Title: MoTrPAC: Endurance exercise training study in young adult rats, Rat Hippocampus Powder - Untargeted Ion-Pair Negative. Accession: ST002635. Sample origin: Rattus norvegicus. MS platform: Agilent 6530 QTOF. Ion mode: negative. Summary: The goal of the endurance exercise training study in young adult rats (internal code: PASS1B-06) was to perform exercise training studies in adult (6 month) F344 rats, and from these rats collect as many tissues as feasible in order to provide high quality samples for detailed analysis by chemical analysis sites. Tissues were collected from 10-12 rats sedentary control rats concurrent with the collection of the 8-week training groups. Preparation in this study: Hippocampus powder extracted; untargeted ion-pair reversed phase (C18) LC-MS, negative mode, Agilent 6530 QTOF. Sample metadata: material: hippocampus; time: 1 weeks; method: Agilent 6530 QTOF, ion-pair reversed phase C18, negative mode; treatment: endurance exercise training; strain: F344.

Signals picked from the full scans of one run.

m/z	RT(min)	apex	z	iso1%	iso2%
764.050	9.80	3.9e3	1	31	-
605.108	9.80	3.9e3	-	-	-
306.076	9.80	2.5e3	-	-	-
938.003	9.80	2.2e3	-	-	-
369.275	9.80	2.1e3	-	-	-
827.046	9.80	1.9e3	-	-	-
884.003	9.80	1.3e3	-	-	-
194.928	9.82	4.8e3	-	-	-
965.448	9.82	4.4e3	1	40	18
815.358	9.82	2.8e3	1	51	-
1180.031	9.82	1.8e3	-	-	-
1124.061	9.83	5.0e3	-	-	-
1107.139	9.83	3.2e3	1	41	-
696.140	9.83	2.5e3	1	28	-
806.047	9.83	1.8e3	-	-	-
904.015	9.83	1.6e3	-	-	-
88.989	9.83	1.3e3	-	-	-
932.483	9.83	1.0e3	-	-	-
1048.074	9.85	4.3e3	1	38	-
1009.473	9.85	3.5e3	1	41	24
1104.045	9.85	3.2e3	1	38	-
820.917	9.85	2.0e3	-	-	-
1053.497	9.85	1.6e3	-	-	-
458.937	9.85	1.4e3	-	-	-
1169.087	9.85	1.3e3	1	101	-
742.992	9.85	1.1e3	-	-	-
798.935	9.86	4.8e3	-	-	-
722.949	9.86	3.8e3	-	-	-
782.015	9.86	3.6e3	1	29	-
436.957	9.86	2.9e3	-	-	-
1169.094	9.86	2.4e3	1	56	-
1160.912	9.86	2.0e3	-	-	-
1084.926	9.86	1.4e3	-	-	-
686.051	9.86	1.4e3	-	-	-
1042.053	9.86	1.3e3	-	-	-
865.465	9.86	1.1e3	-	-	-
1135.108	9.86	1.1e3	-	-	-
1113.126	9.88	4.2e3	1	43	-
720.012	9.88	4.0e3	1	24	-
885.966	9.88	2.5e3	-	-	-
685.005	9.88	2.1e3	-	-	-
641.204	9.88	1.9e3	-	-	-
360.972	9.88	1.6e3	-	-	-
863.984	9.88	1.5e3	-	-	-
1122.009	9.88	1.5e3	1	35	-
973.002	9.88	1.5e3	-	-	-
803.986	9.88	1.3e3	-	-	-
951.022	9.88	1.2e3	-	-	-
907.954	9.88	1.2e3	-	-	-
523.990	9.90	4.6e3	-	-	-
1143.968	9.90	1.7e3	1	47	-
1056.929	9.90	1.2e3	-	-	-
706.987	9.90	1.2e3	-	-	-
1158.929	9.90	1.2e3	-	-	-
594.060	9.90	1.1e3	-	-	-
1046.985	9.90	1.1e3	-	-	-
345.010	9.90	1.1e3	-	-	-
525.946	9.90	1.1e3	-	-	-
772.037	9.91	4.0e3	-	-	-
999.109	9.91	4.0e3	1	35	-
781.036	9.91	3.3e3	-	-	-
868.071	9.91	3.2e3	-	-	-
441.042	9.91	2.5e3	-	-	-
912.074	9.91	2.3e3	-	-	-
905.964	9.91	2.0e3	-	-	-
1134.017	9.91	1.4e3	-	-	-
1021.083	9.91	1.3e3	-	-	-
826.039	9.91	1.2e3	-	-	-
708.995	9.93	4.9e3	1	21	-
681.072	9.93	2.6e3	-	-	-
807.045	9.93	2.4e3	1	33	-
1171.965	9.93	1.9e3	-	-	-
1136.026	9.93	1.7e3	-	-	-
1070.973	9.93	1.6e3	-	-	-
1126.407	9.93	1.4e3	1	58	-
1147.037	9.93	1.4e3	-	-	-
999.232	9.93	1.2e3	1	50	-
612.011	9.93	1.1e3	-	-	-
368.999	9.95	2.6e3	-	-	-
1158.006	9.95	2.5e3	1	29	-
869.048	9.95	2.3e3	-	-	-
530.007	9.95	2.2e3	-	-	-
773.082	9.95	1.5e3	-	-	-
1109.985	9.96	4.2e3	-	-	-
1088.002	9.96	3.8e3	-	-	-
1120.028	9.96	3.4e3	1	34	-
1142.011	9.96	2.7e3	1	38	-
1022.950	9.96	2.2e3	-	-	-
532.981	9.96	2.0e3	-	-	-
818.008	9.96	1.7e3	1	30	-
730.977	9.96	1.6e3	-	-	-
1054.978	9.96	1.4e3	-	-	-
714.982	9.96	1.4e3	-	-	-
891.900	9.96	1.3e3	1	66	104
673.967	9.96	1.2e3	-	-	-
980.933	9.96	1.1e3	-	-	-
897.015	9.98	5.2e3	1	32	16
1175.034	9.98	3.9e3	1	42	-
1197.018	9.98	2.5e3	1	53	-
682.956	9.98	2.0e3	-	-	-
918.998	9.98	1.5e3	-	-	-
831.962	9.98	1.5e3	-	-	-
1102.014	9.98	1.3e3	-	-	-
769.990	10.00	4.1e3	1	28	-
802.016	10.00	2.3e3	1	41	-
642.961	10.00	1.6e3	-	-	-
1131.968	10.00	1.5e3	-	-	-
552.998	10.00	1.5e3	-	-	-
674.986	10.00	1.4e3	-	-	-
1002.006	10.00	1.1e3	-	-	-
1023.989	10.00	1.0e3	-	-	-
513.005	10.00	1.0e3	-	-	-
662.011	10.01	3.2e3	1	39	-
405.028	10.01	3.1e3	-	-	-
670.960	10.01	1.7e3	-	-	-
1111.013	10.01	1.7e3	1	49	-
1123.997	10.01	1.3e3	-	-	-
683.995	10.01	1.1e3	-	-	-
791.969	10.01	1.1e3	-	-	-
518.085	10.03	1.3e3	-	-	-
583.102	10.03	1.3e3	-	-	-
683.213	10.03	1.2e3	-	-	-
485.102	10.05	1.5e3	-	-	-
1170.432	10.05	1.5e3	1	52	-
674.085	10.05	1.4e3	-	-	-
972.531	10.06	2.4e3	-	-	-
611.145	10.08	3.0e3	-	-	-
604.106	10.08	1.6e3	1	54	-
720.142	10.10	1.7e3	1	43	-
662.156	10.10	1.5e3	-	-	-
916.212	10.10	1.5e3	1	58	43
938.195	10.11	1.3e3	-	-	-
973.533	10.11	1.1e3	-	-	-
999.557	10.13	2.0e3	1	57	-
944.492	10.13	1.1e3	-	-	-
1035.536	10.13	1.0e3	1	56	54
956.495	10.16	1.5e3	-	-	-
867.967	10.16	1.0e3	-	-	-
1084.926	10.18	1.5e3	-	-	-
1149.979	10.18	1.0e3	-	-	-
338.989	10.20	3.5e3	-	-	-
1040.961	10.20	3.1e3	-	-	-
722.948	10.20	2.7e3	-	-	-
1062.942	10.20	2.4e3	-	-	-
1018.979	10.20	2.1e3	1	39	-
1127.426	10.20	1.8e3	1	55	-
1167.419	10.20	1.1e3	-	-	-
404.132	10.21	3.0e3	1	31	-
360.971	10.21	1.8e3	-	-	-
744.126	10.21	1.6e3	-	-	-
845.983	10.21	1.4e3	-	-	-
744.930	10.21	1.4e3	-	-	-
766.107	10.21	1.3e3	-	-	-
390.115	10.21	1.0e3	-	-	-
1089.600	10.21	1.0e3	-	-	-
146.966	10.23	4.7e3	-	-	-
740.187	10.25	4.8e3	1	35	21
762.083	10.26	3.8e3	1	32	-
784.065	10.26	3.3e3	1	41	-
217.065	10.26	2.8e3	-	-	-
726.171	10.26	2.0e3	-	-	-
806.047	10.26	2.0e3	-	-	-
762.168	10.26	1.8e3	-	-	-
828.030	10.26	1.3e3	-	-	-
1079.561	10.26	1.3e3	-	-	-
435.137	10.26	1.2e3	-	-	-
1161.520	10.26	1.1e3	-	-	-
1043.584	10.28	2.0e3	1	69	-
849.116	10.28	1.7e3	-	-	-
871.100	10.28	1.7e3	-	-	-
911.126	10.28	1.4e3	-	-	-
444.070	10.30	4.6e3	-	-	-
909.380	10.30	2.8e3	1	44	24
867.164	10.30	1.7e3	1	53	-
889.143	10.30	1.4e3	1	40	-
529.045	10.30	1.1e3	-	-	-
466.050	10.31	1.9e3	-	-	-
1123.587	10.31	1.7e3	1	64	55
1087.611	10.33	2.6e3	1	75	-
141.017	10.33	1.0e3	-	-	-
130.944	10.33	1.0e3	-	-	-
734.161	10.35	1.3e3	-	-	-
748.161	10.36	3.1e3	-	-	-
770.141	10.36	2.0e3	-	-	-
572.219	10.36	1.9e3	-	-	-
432.024	10.36	1.7e3	-	-	-
683.164	10.36	1.1e3	-	-	-
774.075	10.36	1.0e3	-	-	-
695.102	10.38	4.1e3	1	32	-
752.094	10.38	3.7e3	1	38	-
643.080	10.38	2.2e3	1	29	-
717.085	10.38	2.0e3	-	-	-
711.105	10.38	1.9e3	-	-	-
1013.117	10.38	1.2e3	-	-	-
1078.166	10.40	4.4e3	1	46	24
388.061	10.40	4.3e3	-	-	-
289.068	10.40	3.8e3	-	-	-
403.009	10.40	3.4e3	-	-	-
347.048	10.40	3.3e3	-	-	-
593.158	10.40	3.2e3	1	41	-
410.043	10.40	3.2e3	-	-	-
730.113	10.40	3.1e3	1	28	-
96.010	10.40	3.0e3	-	-	-
667.105	10.40	3.0e3	1	49	-
749.112	10.40	3.0e3	1	34	-
1056.185	10.40	2.8e3	1	53	-
637.121	10.40	2.7e3	-	-	-
941.213	10.40	2.6e3	1	45	-
665.063	10.40	2.6e3	1	20	-
963.196	10.40	2.3e3	1	46	-
991.135	10.40	2.3e3	1	47	-
1075.185	10.40	2.1e3	1	47	-
1043.157	10.40	1.9e3	1	46	-
689.089	10.40	1.8e3	1	34	-
1100.150	10.40	1.5e3	1	54	-
798.341	10.40	1.2e3	-	-	-
854.043	10.40	1.1e3	-	-	-
969.151	10.40	1.1e3	-	-	-
848.056	10.41	2.9e3	-	-	-
68.162	10.41	2.8e3	-	-	-
146.046	10.41	2.7e3	-	-	-
949.211	10.41	2.3e3	1	57	-
68.328	10.41	2.3e3	-	-	-
727.132	10.41	2.3e3	-	-	-
1174.128	10.41	2.2e3	1	26	24
68.079	10.41	2.1e3	-	-	-
1158.132	10.41	2.0e3	-	-	-
128.035	10.41	1.8e3	-	-	-
976.218	10.41	1.7e3	-	-	-
1188.442	10.41	1.6e3	1	82	-
1180.115	10.41	1.6e3	1	62	-
933.247	10.41	1.6e3	1	77	-
1097.167	10.41	1.5e3	1	40	-
182.046	10.41	1.5e3	-	-	-
1196.110	10.41	1.4e3	-	-	-
806.369	10.41	1.1e3	-	-	-
840.387	10.41	1.1e3	-	-	-
550.110	10.41	1.1e3	-	-	-
768.085	10.41	1.0e3	-	-	-
832.061	10.43	3.8e3	1	28	14
650.146	10.43	3.6e3	-	-	-
916.497	10.43	2.8e3	1	30	-
68.245	10.43	2.5e3	-	-	-
226.036	10.43	1.6e3	-	-	-
1166.464	10.43	1.5e3	1	43	-
663.094	10.43	1.4e3	-	-	-
823.151	10.43	1.4e3	-	-	-
68.411	10.43	1.3e3	-	-	-
998.199	10.43	1.2e3	-	-	-
401.056	10.43	1.2e3	-	-	-
95.254	10.43	1.2e3	-	-	-
67.995	10.43	1.1e3	-	-	-
790.168	10.45	3.5e3	1	29	-
913.522	10.46	3.1e3	1	53	-
1013.176	10.46	2.3e3	1	31	-
1131.635	10.46	2.0e3	1	48	-
1114.211	10.48	4.2e3	1	47	21
1136.190	10.48	3.1e3	1	54	24
1158.172	10.48	1.6e3	-	-	-
997.542	10.50	3.8e3	1	48	32
832.100	10.50	2.7e3	1	33	16
1000.519	10.50	2.4e3	1	58	-
587.097	10.50	2.1e3	1	35	19
818.866	10.51	2.9e3	2	64	-
671.208	10.51	2.5e3	-	-	-
693.189	10.51	2.2e3	1	45	-
1175.661	10.51	2.1e3	1	71	45
796.851	10.51	1.5e3	2	116	-
1194.139	10.51	1.0e3	-	-	-
427.137	10.53	5.3e3	1	28	-
969.102	10.53	5.1e3	1	44	17
840.878	10.53	1.9e3	1	47	-
141.017	10.53	1.5e3	-	-	-
509.139	10.55	3.3e3	1	32	-
991.082	10.55	3.2e3	1	28	-
795.262	10.55	2.9e3	1	59	-
695.282	10.55	2.6e3	1	52	-
830.189	10.55	2.1e3	1	65	-
709.089	10.55	2.0e3	-	-	-
506.025	10.55	1.8e3	-	-	-
798.236	10.55	1.8e3	1	47	-
1081.379	10.55	1.6e3	1	74	-
512.115	10.55	1.4e3	-	-	-
1013.059	10.55	1.3e3	1	55	-
854.118	10.55	1.2e3	1	53	-
1013.537	10.55	1.1e3	1	45	-
430.112	10.56	4.8e3	1	36	-
957.548	10.56	2.3e3	1	56	-
569.027	10.56	2.1e3	1	44	-
610.112	10.56	1.6e3	-	-	-
515.090	10.56	1.5e3	-	-	-
654.002	10.56	1.5e3	1	26	-
591.143	10.56	1.3e3	-	-	-
841.380	10.58	2.0e3	-	-	-
960.523	10.58	1.8e3	1	64	-
862.891	10.58	1.6e3	2	82	-
130.944	10.58	1.5e3	-	-	-
1041.570	10.60	2.8e3	1	43	23
1044.545	10.60	2.0e3	1	70	34
1057.562	10.61	1.1e3	-	-	-
1079.518	10.61	1.1e3	-	-	-
601.008	10.63	5.2e3	-	-	-
622.989	10.63	3.9e3	-	-	-
708.125	10.63	2.1e3	-	-	-
707.974	10.65	1.3e3	-	-	-
685.985	10.65	1.1e3	-	-	-
847.137	10.66	1.4e3	-	-	-
543.964	10.66	1.1e3	-	-	-
521.984	10.68	5.1e3	1	16	-
665.155	10.68	3.8e3	1	32	19
1085.592	10.68	1.4e3	1	66	-
686.039	10.68	1.3e3	-	-	-
1001.574	10.68	1.2e3	-	-	-
828.114	10.70	1.9e3	1	41	-
771.068	10.70	1.6e3	1	46	-
1088.571	10.70	1.2e3	1	65	26
869.126	10.70	1.2e3	1	49	-
891.109	10.71	1.7e3	-	-	-
463.114	10.71	1.6e3	-	-	-
1101.586	10.71	1.2e3	1	43	-
1013.190	10.73	2.9e3	1	40	20
533.173	10.73	2.0e3	-	-	-
1035.174	10.73	1.1e3	1	71	-
621.038	10.75	2.8e3	1	34	-
482.961	10.76	1.5e3	-	-	-
638.031	10.80	4.5e3	1	22	7
342.045	10.80	1.8e3	-	-	-
729.057	10.80	1.3e3	-	-	-
813.901	10.80	1.2e3	2	69	-
1050.129	10.80	1.2e3	-	-	-
707.078	10.81	2.9e3	1	22	13
1006.167	10.81	2.3e3	-	-	-
835.914	10.81	1.6e3	2	66	-
240.051	10.81	1.1e3	-	-	-
1192.091	10.83	2.7e3	1	36	-
755.075	10.83	2.4e3	1	27	-
1028.146	10.83	1.6e3	1	53	-
432.127	10.83	1.4e3	-	-	-
914.985	10.83	1.3e3	-	-	-
879.967	10.83	1.2e3	-	-	-
893.004	10.85	2.6e3	1	28	-
302.052	10.86	2.3e3	-	-	-
827.058	10.86	1.4e3	-	-	-
776.108	10.86	1.4e3	1	50	-
766.067	10.88	2.4e3	1	39	-
728.153	10.88	1.9e3	1	22	-
603.954	10.88	1.9e3	-	-	-
561.909	10.88	1.5e3	-	-	-
621.922	10.88	1.1e3	-	-	-
1078.927	10.90	3.2e3	1	21	18
1050.938	10.90	2.1e3	1	38	-
1065.894	10.90	2.1e3	1	36	-
1068.904	10.90	1.5e3	-	-	-
739.202	10.90	1.5e3	1	48	-
558.899	10.90	1.4e3	1	24	-
1100.909	10.90	1.3e3	1	50	-
587.979	10.91	1.4e3	-	-	-
625.941	10.91	1.3e3	-	-	-
719.907	10.91	1.3e3	-	-	-
1072.918	10.91	1.1e3	-	-	-
612.948	10.93	3.2e3	1	19	-
549.952	10.93	2.0e3	1	33	-
634.929	10.93	1.8e3	-	-	-
768.182	10.95	1.9e3	1	43	19
652.046	10.96	4.8e3	1	23	-
674.029	10.96	1.7e3	1	35	-
663.047	11.05	1.3e3	-	-	-
194.989	11.20	3.6e3	-	-	-
459.193	11.20	1.4e3	-	-	-
395.150	11.20	1.2e3	-	-	-
132.924	11.21	4.9e3	-	-	-
178.977	11.21	3.5e3	-	-	-
84.991	11.21	3.2e3	-	-	-
443.182	11.21	1.7e3	-	-	-
100.934	11.23	3.1e3	-	-	-
241.011	11.23	1.8e3	-	-	-
116.928	11.23	1.3e3	-	-	-
130.993	11.23	1.3e3	-	-	-
115.921	11.25	2.0e3	-	-	-
377.191	11.25	1.9e3	-	-	-
1168.049	11.25	1.5e3	-	-	-
112.986	11.26	3.0e3	-	-	-
1146.070	11.28	3.5e3	1	53	26
1082.168	11.28	2.5e3	2	73	-
535.085	11.28	2.0e3	-	-	-
209.005	11.28	1.2e3	-	-	-
838.129	11.28	1.2e3	-	-	-
161.913	11.28	1.1e3	-	-	-
1149.075	11.28	1.1e3	-	-	-
1129.095	11.28	1.1e3	-	-	-
327.196	11.30	3.2e3	-	-	-
1093.661	11.30	1.7e3	1	50	-
1131.104	11.30	1.6e3	-	-	-
1109.126	11.30	1.3e3	-	-	-
999.322	11.35	1.7e3	1	61	-
892.072	11.35	1.2e3	1	58	-
1149.981	11.38	4.1e3	1	37	20
59.015	11.38	3.0e3	-	-	-
889.032	11.38	1.1e3	-	-	-
930.029	11.40	1.3e3	-	-	-
